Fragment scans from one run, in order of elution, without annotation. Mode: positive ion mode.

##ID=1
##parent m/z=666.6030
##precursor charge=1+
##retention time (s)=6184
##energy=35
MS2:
417.216  37
599.567  62
600.324  31
622.312  15
623.686  24
636.484  25
639.546  59
649.964  100
END

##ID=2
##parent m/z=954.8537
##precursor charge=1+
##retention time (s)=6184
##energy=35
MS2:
434.516  79
445.214  34
798.010  36
861.942  32
938.999  100
END

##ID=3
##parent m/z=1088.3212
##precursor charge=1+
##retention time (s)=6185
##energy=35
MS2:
463.321  75
535.989  50
565.454  88
656.432  20
807.859  44
858.509  33
865.799  35
920.788  81
964.716  27
974.333  56
1010.234  65
1013.466  26
1069.668  63
1070.560  19
1071.729  100
END

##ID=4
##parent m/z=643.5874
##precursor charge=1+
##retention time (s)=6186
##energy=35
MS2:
211.024  70
288.290  15
425.681  100
434.324  13
453.384  34
485.301  9
491.876  18
506.538  10
566.760  24
576.651  19
597.658  84
600.371  19
612.546  13
625.617  98
626.471  59
END

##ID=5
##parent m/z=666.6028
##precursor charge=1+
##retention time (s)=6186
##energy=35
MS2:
197.221  17
215.130  24
271.970  13
336.398  19
386.999  15
415.219  23
447.368  16
472.544  100
569.693  48
595.481  31
609.540  21
626.166  43
635.958  17
END

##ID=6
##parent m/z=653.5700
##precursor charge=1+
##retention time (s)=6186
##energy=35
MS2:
187.088  7
200.923  7
211.037  16
235.179  5
251.144  5
285.165  12
338.662  14
351.121  12
369.310  6
373.378  12
383.368  22
389.369  42
399.241  8
401.159  20
472.558  5
473.538  8
532.463  6
551.412  6
572.807  11
576.279  5
586.348  11
599.727  18
610.601  7
635.530  100
END

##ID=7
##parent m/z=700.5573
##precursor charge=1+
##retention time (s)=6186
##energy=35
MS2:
224.994  20
281.246  8
287.024  42
359.201  9
432.984  33
441.158  9
447.389  5
456.454  8
476.514  6
537.301  18
579.238  9
594.923  15
647.286  11
651.268  9
681.900  20
683.233  100
683.871  6
END

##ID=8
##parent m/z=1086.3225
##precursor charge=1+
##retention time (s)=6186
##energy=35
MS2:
940.782  100
1052.004  52
END

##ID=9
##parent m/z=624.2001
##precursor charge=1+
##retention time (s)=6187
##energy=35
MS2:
267.165  12
289.289  17
355.065  100
374.093  8
381.392  12
460.377  16
483.515  8
503.577  4
524.951  5
564.683  10
574.223  8
574.855  7
581.614  16
605.959  54
END

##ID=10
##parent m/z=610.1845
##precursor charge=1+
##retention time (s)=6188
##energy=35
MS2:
221.102  8
267.048  27
268.119  11
269.069  8
281.149  9
282.287  5
283.156  6
355.104  88
356.098  100
357.133  84
373.088  7
577.813  5
578.863  4
594.853  6
END

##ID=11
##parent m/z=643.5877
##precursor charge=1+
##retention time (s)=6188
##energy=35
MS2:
222.073  18
246.147  19
287.893  21
361.016  9
372.374  12
389.207  19
420.352  14
426.459  16
471.423  25
507.402  14
508.368  28
514.272  13
567.371  22
573.348  22
576.905  80
612.271  11
626.184  100
END

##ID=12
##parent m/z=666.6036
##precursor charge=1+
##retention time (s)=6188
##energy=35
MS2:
312.344  21
357.341  27
393.484  24
401.031  18
412.109  31
415.431  9
446.437  10
467.294  17
472.310  11
542.645  20
597.773  23
600.181  60
614.638  22
621.428  21
623.612  12
631.818  39
649.002  65
649.758  100
END

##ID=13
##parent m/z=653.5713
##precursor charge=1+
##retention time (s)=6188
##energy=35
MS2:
201.179  100
205.127  15
215.040  42
261.244  27
291.077  56
350.875  54
443.295  40
457.674  18
471.196  64
527.640  46
551.666  47
610.559  70
635.594  27
END

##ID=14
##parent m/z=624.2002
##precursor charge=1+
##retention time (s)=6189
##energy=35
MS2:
181.916  18
281.026  12
307.878  18
348.366  17
355.071  100
359.232  5
371.333  5
373.000  12
383.396  4
384.875  15
391.408  5
405.382  7
409.494  7
412.125  6
463.254  14
482.291  7
491.672  8
533.322  10
536.713  5
539.727  12
542.549  10
561.915  27
563.557  10
567.138  24
579.486  13
588.703  8
591.274  9
605.687  37
606.874  34
607.712  6
END

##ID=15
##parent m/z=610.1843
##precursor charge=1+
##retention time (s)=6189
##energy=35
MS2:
221.008  8
267.004  20
281.013  9
283.148  9
287.155  5
355.101  66
356.088  100
357.080  61
372.029  7
372.966  6
417.052  6
507.328  4
578.839  4
593.397  12
595.180  9
END

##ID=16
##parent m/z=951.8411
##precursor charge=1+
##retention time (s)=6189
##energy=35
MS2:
447.307  4
559.018  4
935.878  100
END

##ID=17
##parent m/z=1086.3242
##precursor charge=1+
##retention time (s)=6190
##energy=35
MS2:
430.139  100
685.521  94
925.416  91
953.040  18
1038.029  46
END

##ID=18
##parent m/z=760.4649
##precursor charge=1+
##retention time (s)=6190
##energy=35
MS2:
218.155  11
308.966  19
323.127  17
353.399  5
359.177  6
372.766  8
399.020  17
417.009  14
431.122  7
547.465  7
549.043  9
551.115  27
592.953  9
609.022  12
639.222  26
655.373  5
705.832  9
715.293  16
723.832  4
724.775  12
728.941  5
743.201  100
END

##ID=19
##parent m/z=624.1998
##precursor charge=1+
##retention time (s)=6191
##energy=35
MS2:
250.929  7
267.110  17
281.174  5
325.169  6
355.050  100
370.848  17
414.944  7
435.210  6
440.861  10
465.510  9
477.547  8
512.353  6
546.162  8
556.452  5
562.120  8
574.153  17
577.252  18
579.452  16
592.538  9
605.806  9
606.597  20
END

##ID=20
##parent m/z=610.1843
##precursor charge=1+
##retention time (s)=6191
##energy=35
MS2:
221.022  5
222.171  6
267.033  17
268.143  10
269.155  8
281.935  14
355.055  100
356.097  94
357.178  83
371.326  8
372.963  8
488.979  6
491.222  6
562.411  4
563.183  6
579.154  12
595.231  15
END

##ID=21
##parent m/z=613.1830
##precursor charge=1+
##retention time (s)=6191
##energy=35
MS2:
221.175  4
267.135  15
268.031  10
269.088  19
281.113  4
283.046  7
355.048  67
356.200  62
357.184  100
358.128  30
373.148  7
537.424  4
579.026  5
581.521  6
594.967  18
595.633  4
596.482  6
END

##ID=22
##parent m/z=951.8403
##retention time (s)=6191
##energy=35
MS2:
371.292  11
428.455  7
584.557  14
647.310  14
697.108  6
697.828  21
717.662  11
891.890  10
933.276  25
935.831  100
END

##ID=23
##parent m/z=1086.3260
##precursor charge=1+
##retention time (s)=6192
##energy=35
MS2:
444.900  100
661.400  61
730.268  45
867.825  36
1068.464  71
1070.306  49
END

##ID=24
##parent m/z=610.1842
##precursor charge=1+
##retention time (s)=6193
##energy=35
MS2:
221.091  5
267.126  12
281.199  5
355.055  100
371.062  8
END

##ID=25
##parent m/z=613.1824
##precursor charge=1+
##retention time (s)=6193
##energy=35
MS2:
267.128  10
268.976  22
283.154  8
295.287  9
355.148  41
356.200  75
357.173  100
358.110  62
371.970  9
402.736  14
471.478  14
579.973  8
581.176  23
595.109  49
596.307  9
END

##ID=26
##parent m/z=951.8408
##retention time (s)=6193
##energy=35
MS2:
431.257  5
877.276  5
935.881  100
END

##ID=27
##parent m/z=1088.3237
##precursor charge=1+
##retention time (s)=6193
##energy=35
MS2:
342.953  72
444.233  77
445.738  29
740.666  35
959.105  100
1039.108  19
END

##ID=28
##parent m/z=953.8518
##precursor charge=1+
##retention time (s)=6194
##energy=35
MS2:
324.904  20
329.191  7
371.339  36
372.939  8
410.329  12
432.122  9
445.064  14
448.890  16
449.781  31
537.225  11
589.952  7
607.575  22
647.719  6
655.540  11
669.596  6
683.270  9
685.281  44
701.789  7
703.137  31
760.418  9
784.656  30
791.583  13
827.825  13
829.994  15
832.259  32
871.421  7
893.771  52
899.952  10
900.981  19
912.317  10
936.191  100
937.091  36
937.871  94
END

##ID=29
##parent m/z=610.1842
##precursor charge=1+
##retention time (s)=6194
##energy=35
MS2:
267.018  13
281.189  5
355.122  100
370.984  4
415.176  4
489.113  6
END

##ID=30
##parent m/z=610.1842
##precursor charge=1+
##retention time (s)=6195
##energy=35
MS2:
267.075  17
267.939  6
281.139  10
282.133  5
355.135  100
356.073  42
371.027  11
END

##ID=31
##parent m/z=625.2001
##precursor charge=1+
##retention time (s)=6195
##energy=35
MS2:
267.179  31
281.055  9
282.245  17
345.213  23
354.963  22
357.288  7
366.452  13
373.293  100
390.913  21
407.406  30
427.875  14
466.445  6
503.370  24
507.375  7
520.583  26
539.219  14
551.723  21
579.515  9
593.210  13
597.946  12
END

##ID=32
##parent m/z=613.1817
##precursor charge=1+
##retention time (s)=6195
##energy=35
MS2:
221.213  12
222.018  9
267.057  18
268.998  6
281.313  24
283.215  29
284.170  5
288.010  9
355.159  75
356.178  54
357.163  100
358.032  46
361.206  6
366.262  6
371.211  6
372.781  8
388.938  8
396.056  9
402.675  10
417.912  13
492.459  10
557.344  9
563.522  12
581.062  8
595.290  63
596.368  5
END

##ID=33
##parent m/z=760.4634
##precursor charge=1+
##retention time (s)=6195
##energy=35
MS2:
255.060  4
372.879  4
401.295  5
417.374  8
419.320  7
446.923  4
489.066  4
491.075  5
492.352  13
539.701  8
639.489  12
653.932  5
682.569  7
699.214  5
709.171  5
711.701  6
718.910  11
725.342  6
729.788  9
743.132  100
743.785  15
END

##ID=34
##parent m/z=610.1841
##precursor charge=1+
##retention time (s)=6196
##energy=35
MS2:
220.975  4
267.093  19
281.028  10
355.055  100
371.142  7
576.911  5
END

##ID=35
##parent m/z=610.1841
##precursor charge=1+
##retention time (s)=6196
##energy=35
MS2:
221.115  4
267.022  18
268.086  6
281.143  12
355.048  100
356.147  60
371.035  5
372.187  4
577.788  7
END

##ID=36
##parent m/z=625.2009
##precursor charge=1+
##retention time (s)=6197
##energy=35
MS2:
281.128  7
287.892  9
355.131  33
356.153  20
373.350  100
390.950  15
406.365  7
407.252  4
435.808  5
457.300  6
481.388  11
489.393  17
520.819  4
523.071  6
528.992  6
540.516  22
543.501  7
561.822  5
575.638  7
576.760  8
589.173  6
592.598  5
593.666  17
602.326  8
606.354  29
607.218  17
END

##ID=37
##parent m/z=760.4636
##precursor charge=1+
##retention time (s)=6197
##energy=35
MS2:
283.125  5
477.303  4
489.023  4
505.213  5
611.179  10
639.274  25
655.381  6
700.536  7
742.296  7
743.308  100
END

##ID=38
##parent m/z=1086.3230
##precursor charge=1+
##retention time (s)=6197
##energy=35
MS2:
429.036  71
447.089  100
964.286  27
981.323  23
END

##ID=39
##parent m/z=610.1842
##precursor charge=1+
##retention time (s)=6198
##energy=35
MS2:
221.180  4
267.041  15
267.945  7
281.203  8
355.063  100
356.087  44
371.095  7
END

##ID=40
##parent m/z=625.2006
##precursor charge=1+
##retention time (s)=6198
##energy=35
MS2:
216.088  9
221.139  9
230.189  11
237.147  4
240.962  8
343.343  15
355.038  100
356.268  9
371.275  15
372.191  8
373.267  75
390.981  29
401.181  5
413.983  6
431.226  6
444.527  8
531.473  22
544.192  5
557.562  16
569.346  7
575.463  17
588.837  9
593.867  37
596.243  7
606.063  11
END

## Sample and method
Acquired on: LTQ-FT (Thermo Fisher Scientific)
Sample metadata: blank injection
Project: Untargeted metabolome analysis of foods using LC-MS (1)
